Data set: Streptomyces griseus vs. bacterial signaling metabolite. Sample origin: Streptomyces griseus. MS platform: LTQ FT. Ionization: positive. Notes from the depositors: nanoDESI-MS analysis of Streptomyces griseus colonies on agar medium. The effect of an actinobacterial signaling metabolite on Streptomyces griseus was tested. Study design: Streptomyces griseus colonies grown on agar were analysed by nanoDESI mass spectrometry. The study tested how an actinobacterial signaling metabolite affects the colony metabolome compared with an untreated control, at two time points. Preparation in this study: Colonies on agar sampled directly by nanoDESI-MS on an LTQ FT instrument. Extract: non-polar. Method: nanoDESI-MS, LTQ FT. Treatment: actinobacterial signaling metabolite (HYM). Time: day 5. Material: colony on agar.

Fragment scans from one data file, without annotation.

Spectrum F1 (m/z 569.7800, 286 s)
<mz>551.236 550.331 552.226 382.316 383.298 513.422 455.356 525.266 496.177 522.408 506.846 368.229 554.230 225.952 367.407 409.407 411.318 227.134 356.315 523.218 424.411 514.594</mz>
<i>100 67 59 50 47 25 21 19 15 14 13 13 12 11 11 11 10 10 10 10 9 9</i>

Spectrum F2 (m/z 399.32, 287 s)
<mz>270.035 380.168 271.183 382.092 381.097 250.166 298.174 269.070 355.186 383.100 207.042 354.268 267.170 251.176 253.220 240.230 301.137 285.130 284.045 187.231</mz>
<i>100 33 30 29 23 20 14 7 6 5 4 3 3 3 2 2 1 1 1 1</i>

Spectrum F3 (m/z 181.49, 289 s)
<mz>118.993 154.111 137.078 163.082 165.113 140.060 153.111 155.129 149.098 164.142 125.097 167.086 120.099 166.102 136.133 162.134</mz>
<i>100 30 17 15 13 9 9 7 7 7 6 6 5 4 4 2</i>

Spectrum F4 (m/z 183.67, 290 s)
<mz>165.099 166.129 155.135 169.180 167.195 168.102 156.099 143.130 141.171 149.083 157.167 125.082 138.183 112.006 127.045 160.141 142.138 72.046 154.091</mz>
<i>100 63 56 33 33 28 27 18 14 13 12 12 11 11 7 6 5 5 3</i>

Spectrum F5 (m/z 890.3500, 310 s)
<mz>870.703 871.691 805.460 872.490 759.354 799.490 866.770 828.139 835.499 459.406 727.320 547.317 769.636 833.273 841.455 760.818 808.000 527.091 782.818 845.273</mz>
<i>100 69 25 19 18 12 12 11 11 10 10 9 6 6 6 6 5 5 4 4</i>

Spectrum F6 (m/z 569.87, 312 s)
<mz>551.312 550.301 552.288 226.115 554.255 382.225 526.321 513.357 541.551 525.228 471.418 381.348 454.272 450.319 442.051 553.593 406.407 533.321 451.182 512.545 438.182 453.455</mz>
<i>100 78 48 29 29 21 19 18 18 18 15 14 13 11 10 10 8 8 5 5 5 5</i>

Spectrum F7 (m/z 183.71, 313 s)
<mz>165.137 155.192 166.154 167.123 169.178 138.108 168.164 125.050 156.106 143.066 142.098 70.087 123.048 84.048 137.138 127.046 152.000 98.091</mz>
<i>100 91 81 65 45 43 32 30 29 26 24 11 8 8 6 5 3 3</i>

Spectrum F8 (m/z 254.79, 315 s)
<mz>195.090 194.148 237.098 238.137 196.137 212.136 220.222 236.142 239.143 219.150</mz>
<i>100 83 83 12 8 6 5 2 2 1</i>

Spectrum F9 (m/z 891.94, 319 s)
<mz>553.564 873.548 872.244 874.570 854.326 663.128 471.182 826.273 669.364 492.273 847.455 730.455 818.364 853.000 817.818</mz>
<i>100 39 28 13 11 10 5 5 5 5 5 5 4 4 4</i>

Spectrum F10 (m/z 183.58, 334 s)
<mz>165.127 166.129 155.099 167.164 169.135 168.069 156.130 138.161 142.039 143.092 125.088 69.994 127.142 71.964 112.040 154.139 84.091 98.091 156.909</mz>
<i>100 67 58 38 27 25 22 20 20 14 7 7 6 5 5 5 2 2 2</i>

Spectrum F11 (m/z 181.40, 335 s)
<mz>118.961 154.099 137.107 163.071 153.121 165.010 125.111 120.137 164.155 155.132 149.062 136.112 140.109 162.052 112.115 167.030 152.048 138.090 97.092 134.096 166.180</mz>
<i>100 22 14 13 12 8 8 7 7 6 6 5 5 4 3 3 2 2 2 2 1</i>

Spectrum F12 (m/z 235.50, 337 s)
<mz>165.951 207.053 118.053 162.142 110.038 217.082 190.050 148.956 192.079 138.084 218.035 208.127 167.032 163.177 191.078 70.074 111.101 132.168 177.056 216.200 133.066 174.167</mz>
<i>100 66 64 52 38 25 20 16 11 11 10 9 9 6 5 5 3 3 2 2 2 2</i>

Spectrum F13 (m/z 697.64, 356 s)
<mz>655.452 550.502 551.527 360.420 652.377 577.348 679.472 557.549 549.282 680.400 653.495 678.305 637.433 578.323 517.302 552.592 638.337 311.310 355.141 535.196 535.914 662.461</mz>
<i>100 58 53 50 50 41 40 23 19 19 17 16 16 15 11 11 10 9 6 6 5 5</i>

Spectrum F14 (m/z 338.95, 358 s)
<mz>321.261 303.271 322.263 304.260 320.212 240.290 254.311 226.239 198.152 212.173 268.331 149.187 163.202 184.156 191.167 177.177 135.154 156.165 142.186 128.172 195.191 111.085</mz>
<i>100 51 12 8 7 7 7 6 6 5 4 3 3 3 3 3 3 3 3 2 2 2</i>

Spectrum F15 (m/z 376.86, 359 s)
<mz>229.945 358.224 359.153 261.009 357.353 257.259 256.259 248.184 130.137 347.407 269.962 307.236 254.224 319.316 321.229 279.323 360.318 329.409 259.320 228.228 243.045 345.364</mz>
<i>100 32 28 16 14 6 6 5 4 3 3 3 3 3 3 3 3 3 3 3 3 2</i>

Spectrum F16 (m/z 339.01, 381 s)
<mz>321.259 303.236 322.335 304.370 268.333 320.246 254.301 212.185 184.180 282.329 177.132 163.207 156.186 149.106 142.156 195.248 123.106 219.268 111.090 207.248 205.227 151.173</mz>
<i>100 50 11 7 6 6 6 6 4 4 4 3 3 3 3 2 2 2 2 1 1 1</i>

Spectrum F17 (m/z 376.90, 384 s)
<mz>230.018 260.989 357.965 359.033 262.075 118.131 231.232 278.829 332.278 206.950 234.280 286.345 248.005 360.709 249.255 246.818 360.041 245.195 347.281 340.362 265.049 140.047</mz>
<i>100 46 33 27 20 14 13 13 11 10 9 8 8 8 8 7 7 7 6 5 5 5</i>

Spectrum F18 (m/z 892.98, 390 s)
<mz>554.559 550.113 553.441 516.128 747.134 818.404 775.138 875.502 526.502 663.182 664.182 735.455 701.455 706.273 847.091 849.545 826.455</mz>
<i>100 55 43 17 11 10 10 9 9 6 5 5 5 5 5 4 4</i>

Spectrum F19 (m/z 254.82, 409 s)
<mz>195.067 194.088 237.136 238.083 196.096 212.112 220.242 236.194 210.179 226.126 239.211 221.236 185.173</mz>
<i>100 90 82 13 10 8 7 4 2 1 1 1 1</i>

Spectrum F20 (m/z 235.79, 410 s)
<mz>166.017 207.124 162.040 110.024 117.996 190.022 217.093 148.933 218.108 138.076 208.181 167.123 191.160 70.012 163.157 192.136 111.111 132.173 133.085 219.162 177.113 122.149</mz>
<i>100 66 52 42 31 20 18 13 13 13 8 8 7 6 6 5 3 2 2 2 2 1</i>

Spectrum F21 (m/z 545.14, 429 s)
<mz>527.279 526.341 528.387 203.081 364.230 501.443 365.242 272.223 511.361 500.328 398.188 424.146 513.423 510.373 397.094 383.083 509.275 498.223 502.247 428.360 516.046 425.227</mz>
<i>100 73 60 46 37 31 26 25 24 24 23 21 17 17 16 14 12 12 12 11 10 9</i>

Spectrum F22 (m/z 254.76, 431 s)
<mz>195.109 194.078 237.140 238.105 196.158 212.168 220.160 236.147 226.237</mz>
<i>100 88 84 13 11 6 5 4 1</i>

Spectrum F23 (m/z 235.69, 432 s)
<mz>166.002 207.117 162.035 110.050 117.999 190.040 217.047 138.044 218.007 208.053 148.913 167.100 192.075 70.079 191.025 163.181 177.041 133.017 122.044 132.079 219.052</mz>
<i>100 71 52 43 26 19 18 10 10 10 10 9 7 6 6 6 3 2 2 2 1</i>

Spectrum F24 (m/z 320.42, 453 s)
<mz>140.022 301.200 303.168 192.026 191.141 302.181 204.145 190.081 261.254 304.262 159.002 245.266 274.195 275.274 175.221</mz>
<i>100 32 20 20 19 16 14 12 5 4 3 2 2 2 1</i>

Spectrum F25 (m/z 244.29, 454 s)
<mz>225.017 167.944 226.157 227.178 217.091 156.111 147.128 185.089 119.995 228.106 214.259 215.100 181.094 136.143 170.089 168.995 199.129 198.239 155.176 216.260 184.177 200.089</mz>
<i>100 48 47 28 21 11 9 9 7 6 5 5 4 4 3 3 3 3 2 2 2 2</i>

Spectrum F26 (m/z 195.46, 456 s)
<mz>167.028 124.984 168.016 166.111 97.999 153.086 177.101 178.087 179.106 126.096</mz>
<i>100 15 14 11 7 4 1 1 1 1</i>

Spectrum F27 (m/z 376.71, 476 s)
<mz>230.031 357.269 358.223 359.147 261.253 258.261 118.063 249.213 331.318 256.275 332.199 340.182 347.228 262.180 333.279 246.132 270.091 140.182 367.364 260.000 295.364 299.091</mz>
<i>100 65 46 43 26 16 15 13 11 11 10 9 8 7 7 5 3 3 2 2 2 2</i>

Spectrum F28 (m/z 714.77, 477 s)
<mz>671.382 670.383 697.353 672.403 669.342 696.387 595.152 573.465 653.433 594.283 533.320 593.239 552.333 535.362 372.172 655.273 607.368 695.463 550.819 694.909 683.409 684.764</mz>
<i>100 50 33 30 24 23 19 17 17 13 12 12 10 8 8 7 6 6 6 5 4 4</i>

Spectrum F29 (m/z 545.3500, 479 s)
<mz>526.271 528.292 527.187 203.082 365.167 501.362 412.357 424.136 397.301 500.093 511.449 430.129 364.136 425.405 388.045 509.222 514.675 427.225 269.135 243.140 486.770 340.137</mz>
<i>100 66 48 44 29 21 15 14 12 11 10 8 8 8 7 7 7 6 6 6 6 6</i>

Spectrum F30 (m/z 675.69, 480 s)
<mz>657.320 658.324 656.335 338.347 612.438 573.362 631.346 630.363 613.301 632.372 545.355 560.680 533.309 561.331 513.769 466.232 611.299 527.135 546.091 476.273 601.273 541.364</mz>
<i>100 45 39 38 31 30 22 14 14 11 9 7 7 7 6 5 5 5 3 3 3 3</i>

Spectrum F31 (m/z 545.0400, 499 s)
<mz>527.225 526.204 528.272 364.246 525.286 365.173 427.352 202.963 511.580 501.319 500.477 499.447 502.213 529.187 425.283 417.278 535.867 424.092 382.377 455.414 431.412 240.226</mz>
<i>100 83 63 48 46 39 32 31 28 26 24 24 23 22 16 15 14 13 13 9 9 9</i>

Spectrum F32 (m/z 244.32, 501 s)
<mz>225.028 167.942 226.061 227.133 217.214 156.023 120.146 185.178 198.114 214.131 169.027 200.029 186.048 215.189 199.225 228.227 129.136 145.123 114.012 170.098 197.089 213.098</mz>
<i>100 48 47 31 24 9 7 7 5 4 4 3 3 3 2 2 2 2 2 2 2 2</i>

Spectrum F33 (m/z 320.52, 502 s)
<mz>140.050 303.145 302.158 301.104 191.113 191.976 204.185 190.046 261.221 304.220 188.085 205.065 158.976 275.130</mz>
<i>100 20 13 12 11 10 9 8 4 4 2 2 1 1</i>

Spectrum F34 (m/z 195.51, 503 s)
<mz>167.047 125.017 168.040 166.162 97.998 70.087 153.073 177.065</mz>
<i>100 14 12 8 6 4 4 1</i>

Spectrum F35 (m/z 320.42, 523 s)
<mz>140.027 303.103 301.227 191.162 192.035 204.169 302.135 190.084 304.161 261.211 275.147 291.276 188.231 231.108 203.092 257.183 158.916</mz>
<i>100 28 24 14 14 11 11 9 7 4 3 2 2 2 1 1 1</i>

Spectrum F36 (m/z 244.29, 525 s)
<mz>225.063 226.098 167.956 227.128 217.137 156.072 185.213 147.139 228.139 215.215 184.174 170.051 120.111 214.239 187.106 174.151 199.135 198.076 113.998 129.087 201.070 210.138</mz>
<i>100 50 39 31 21 13 11 8 8 5 4 4 4 3 3 3 3 3 3 3 2 2</i>

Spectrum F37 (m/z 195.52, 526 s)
<mz>167.047 124.991 168.087 166.048 97.999 153.083 178.089</mz>
<i>100 15 12 7 6 4 2</i>

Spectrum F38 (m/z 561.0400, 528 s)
<mz>537.240 542.319 543.339 538.189 527.426 519.410 443.387 541.562 544.305 219.001 500.420 461.277 440.460 414.134 424.181 432.186 402.139 446.320 383.956 434.319 380.044 290.323</mz>
<i>100 62 50 31 27 23 15 14 13 12 12 10 7 7 7 7 7 6 6 5 5 5</i>

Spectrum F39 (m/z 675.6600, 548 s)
<mz>338.301 657.371 656.427 658.370 573.358 630.157 612.541 631.419 615.472 574.283 535.394 557.464 644.958 632.295 528.194 545.446 662.458 529.410 429.362 625.646 639.312 546.320</mz>
<i>100 19 15 9 7 7 6 5 4 4 3 3 3 3 2 2 2 2 2 2 1 1</i>

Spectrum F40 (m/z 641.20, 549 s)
<mz>623.071 622.357 624.240 453.125 605.360 579.463 541.459 524.413 573.949 604.324 435.143 596.410 568.049 583.958 211.227 380.136 495.364 469.182 298.182 540.455 511.909 543.455</mz>
<i>100 38 21 19 7 5 5 4 4 3 3 3 3 3 3 3 1 1 1 1 1 1</i>

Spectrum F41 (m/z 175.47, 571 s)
<mz>157.066 158.057 59.965 115.965 129.987 159.027 148.085 114.050 160.004 117.104 146.194 115.085 129.143 141.047</mz>
<i>100 84 41 37 30 12 3 2 2 1 1 1 1 1</i>

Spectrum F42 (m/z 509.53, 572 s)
<mz>475.160 329.126 491.120 492.209 476.262 364.179 330.155 490.223 445.278 493.327 209.073 311.068 466.253 395.376 295.084 460.220 393.167 457.284 388.224 465.321 365.081 394.366</mz>
<i>100 83 52 21 18 17 11 9 8 5 5 4 4 3 3 3 3 2 2 2 2 2</i>

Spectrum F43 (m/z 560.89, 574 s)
<mz>537.217 543.297 542.220 538.249 519.275 541.292 536.113 431.355 440.229 219.042 544.174 272.212 496.378 381.072 414.098 520.416 524.403 518.271 500.279 516.284 527.463 380.089</mz>
<i>100 83 58 51 34 30 27 21 20 18 17 16 15 14 13 13 13 11 10 10 8 7</i>

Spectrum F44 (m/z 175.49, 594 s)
<mz>157.053 158.042 60.043 116.020 130.153 159.162 112.053 114.130 140.012 148.089 143.138 117.003 147.003</mz>
<i>100 67 47 27 24 14 3 3 2 1 1 1 1</i>

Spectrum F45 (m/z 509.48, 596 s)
<mz>475.169 329.032 491.163 476.202 492.187 364.192 330.088 490.218 445.243 209.086 311.105 295.177 493.318 365.261 466.299 328.206 464.356 395.330 381.376 465.325 450.321 416.159</mz>
<i>100 86 55 18 16 14 11 7 7 6 5 3 3 3 3 3 2 2 2 2 2 2</i>

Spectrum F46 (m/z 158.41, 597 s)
<mz>113.005 113.944 112.013 117.005 98.980 74.014 99.979 115.103 141.084 130.041 110.998 70.079 142.060 116.135 84.101 132.077 140.108 131.052</mz>
<i>100 26 17 14 7 6 4 4 3 2 2 2 2 1 1 1 1 1</i>

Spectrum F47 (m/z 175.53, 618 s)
<mz>157.120 158.017 116.041 130.090 159.118 131.167 117.069 148.060 133.172 112.076 70.085 147.090 114.081 146.089</mz>
<i>100 82 35 27 12 3 3 2 2 1 1 1 1 1</i>

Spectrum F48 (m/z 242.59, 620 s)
<mz>225.064 145.188 168.068 226.083 224.013 184.105 147.159 185.137 173.149 213.130 110.109 146.019 212.175 160.095 214.182 186.195 183.049 223.086 129.151 198.208 172.201 159.130</mz>
<i>100 15 14 13 13 13 12 10 8 8 8 6 6 5 5 5 5 4 4 4 3 3</i>

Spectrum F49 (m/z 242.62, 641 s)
<mz>225.100 145.170 167.937 184.165 147.142 224.079 226.240 185.191 213.245 173.211 110.016 134.179 198.160 148.176 214.166 172.052 212.182 160.102 199.194 136.082 129.140 200.192</mz>
<i>100 19 17 14 13 13 13 10 9 9 7 6 6 5 5 5 5 5 4 3 3 3</i>

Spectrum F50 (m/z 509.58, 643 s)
<mz>475.145 329.065 491.093 492.245 476.233 364.201 330.208 445.210 490.284 208.913 493.283 311.153 388.105 295.195 466.258 395.285 346.233 365.190 446.134 390.220 464.230 380.160</mz>
<i>100 89 56 21 20 16 9 7 7 6 6 5 4 4 3 2 2 2 2 2 2 2</i>

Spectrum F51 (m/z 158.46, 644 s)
<mz>113.024 113.978 112.039 116.958 98.963 115.114 99.984 141.156 142.142 111.003 131.053 130.052 129.097 132.052 143.046 84.075 116.156</mz>
<i>100 27 18 17 7 4 3 3 2 2 2 1 1 1 1 1 1</i>

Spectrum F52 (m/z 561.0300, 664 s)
<mz>543.355 537.248 542.336 538.220 544.361 519.344 219.042 380.145 527.459 431.377 516.326 440.091 432.258 520.454 470.875 443.183 271.907 429.133 346.048 551.499 525.327 410.317</mz>
<i>100 79 79 44 25 22 18 18 17 14 14 13 10 9 8 8 7 6 6 6 6 6</i>

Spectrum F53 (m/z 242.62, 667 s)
<mz>225.065 226.227 145.105 167.959 224.043 184.154 185.191 147.148 173.123 214.254 213.124 212.165 146.174 134.065 148.013 186.097 129.143 84.100 160.073 211.113 183.188 201.161</mz>
<i>100 18 15 15 14 13 9 9 8 7 7 5 4 4 4 4 3 3 3 3 3 3</i>

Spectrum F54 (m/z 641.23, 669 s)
<mz>623.076 624.304 622.302 520.405 596.073 598.017 579.264 453.183 609.447 625.283 454.273 576.415 552.221 479.138 527.142 521.224 511.316 595.141 604.773 598.590 412.227 509.320</mz>
<i>100 32 29 12 8 7 6 5 5 5 5 4 4 4 3 3 3 3 3 3 3 3</i>

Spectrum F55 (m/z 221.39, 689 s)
<mz>176.159 180.088 117.042 204.118 133.075 203.119 177.174 202.210 192.153 205.131 193.138 178.095 175.188 161.087 194.046 207.227 151.137 162.042 190.222 150.182 174.182 136.000</mz>
<i>100 80 59 49 39 32 28 15 12 12 9 9 8 8 5 5 5 4 4 3 2 2</i>

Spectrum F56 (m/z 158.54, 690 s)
<mz>113.015 113.974 117.033 112.040 99.093 100.087 115.135 141.073 70.084 130.087 131.068 142.174 116.091 132.089 143.138</mz>
<i>100 29 18 17 8 4 4 4 2 2 2 2 2 1 1</i>

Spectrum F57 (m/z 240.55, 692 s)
<mz>222.978 184.064 211.223 145.113 171.093 108.108 182.177 222.059 212.206 132.125 198.226 183.147 210.165 197.142 170.161 196.195 185.198 134.060 225.189 168.075 224.189 181.077</mz>
<i>100 82 45 34 26 25 22 20 20 19 18 14 14 14 14 14 13 12 11 9 9 9</i>

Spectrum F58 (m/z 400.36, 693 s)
<mz>270.124 250.035 298.171 382.117 381.154 271.152 272.171 383.167 384.268 238.201 285.094 299.183 251.149 135.980 356.227 267.186 187.038 355.141 364.000 286.174 240.281 253.235</mz>
<i>100 56 33 21 18 17 15 11 7 5 4 3 3 3 3 3 2 2 2 2 2 1</i>

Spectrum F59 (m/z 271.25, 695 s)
<mz>145.121 136.031 176.168 162.114 214.071 188.028 126.029 200.041 133.159 137.994 242.143 135.133 213.133 164.186 150.176 241.055 178.089 148.038 109.128 227.228 255.232 202.000</mz>
<i>100 53 45 44 44 40 37 36 25 22 21 21 15 15 15 13 11 9 9 8 7 4</i>

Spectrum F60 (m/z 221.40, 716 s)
<mz>176.157 180.098 204.122 117.092 177.150 133.096 203.129 202.129 205.184 179.136 178.138 192.213 193.234 161.185 181.118 160.182 126.000 194.091</mz>
<i>100 69 43 39 38 26 26 20 17 14 13 13 11 9 6 2 2 2</i>

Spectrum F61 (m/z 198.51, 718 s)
<mz>154.044 179.985 181.030 169.203 155.118 163.069 138.123 152.120 153.107 156.183 170.199 179.073 183.149 182.091 184.136 157.095 145.138 171.072 166.995 140.135</mz>
<i>100 47 38 25 15 10 10 8 6 6 5 4 4 3 3 3 2 2 2 1</i>

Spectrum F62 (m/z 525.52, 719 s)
<mz>507.303 508.266 506.229 509.181 345.162 481.194 411.402 409.295 410.194 515.816 366.182 480.419 463.313 482.184 408.219 339.282 427.188 365.082 379.247 426.427 270.184 489.206</mz>
<i>100 95 57 32 32 24 21 19 18 16 16 15 14 11 10 10 10 9 9 9 8 8</i>

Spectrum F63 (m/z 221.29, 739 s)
<mz>176.202 204.153 117.062 180.154 203.144 133.071 177.135 179.184 181.224 205.102 193.240 202.139 175.014 207.191 165.187 188.958 162.958 210.226 192.229 206.182 147.091</mz>
<i>100 94 65 65 53 41 39 34 32 30 23 17 15 13 12 9 8 8 7 4 3</i>
